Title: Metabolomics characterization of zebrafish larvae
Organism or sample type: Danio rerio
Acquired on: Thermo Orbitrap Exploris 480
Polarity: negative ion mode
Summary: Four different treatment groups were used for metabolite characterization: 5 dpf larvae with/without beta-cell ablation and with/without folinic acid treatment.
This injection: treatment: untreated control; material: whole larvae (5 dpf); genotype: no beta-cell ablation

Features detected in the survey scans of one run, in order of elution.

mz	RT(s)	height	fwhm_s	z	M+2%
180.067	374	9.7e4	8	-	-
301.057	374	9.5e4	3	-	-
217.108	374	9.1e4	7	-	-
175.061	374	8.9e4	6	-	-
161.009	374	8.8e4	9	-	-
494.254	374	8.6e4	7	-	-
314.136	374	8.4e4	3	-	-
319.101	374	8.3e4	3	-	-
223.082	374	8.2e4	3	-	-
142.051	374	8.2e4	6	-	-
248.114	374	8.1e4	4	-	-
149.046	374	7.6e4	11	-	-
177.041	374	7.6e4	4	-	-
302.136	374	7.5e4	5	-	-
195.089	374	7.2e4	3	-	-
144.030	374	7.1e4	5	-	-
134.008	374	7.1e4	7	-	-
375.131	374	6.9e4	11	-	-
254.034	374	6.8e4	4	-	-
241.183	374	6.8e4	5	-	-
251.041	374	6.5e4	5	-	-
154.062	374	6.4e4	10	-	-
179.029	375	6.2e5	8	-	-
215.104	375	5.7e5	4	-	-
85.029	375	5.2e5	4	-	-
217.083	375	4.5e5	5	-	-
179.056	375	4.4e5	5	-	-
387.053	375	4.2e5	4	-	-
300.193	375	3.9e5	4	1	-
365.071	375	3.0e5	4	-	-
391.139	375	2.4e5	5	-	-
340.224	375	2.1e5	5	-	-
153.086	375	1.7e5	4	-	-
588.143	375	1.6e5	5	-	-
169.014	375	1.5e5	4	-	-
446.097	375	1.4e5	3	-	-
414.236	375	1.3e5	4	-	-
242.078	375	1.1e5	5	-	-
261.109	375	1.1e5	3	-	-
203.964	375	9.3e4	3	-	-
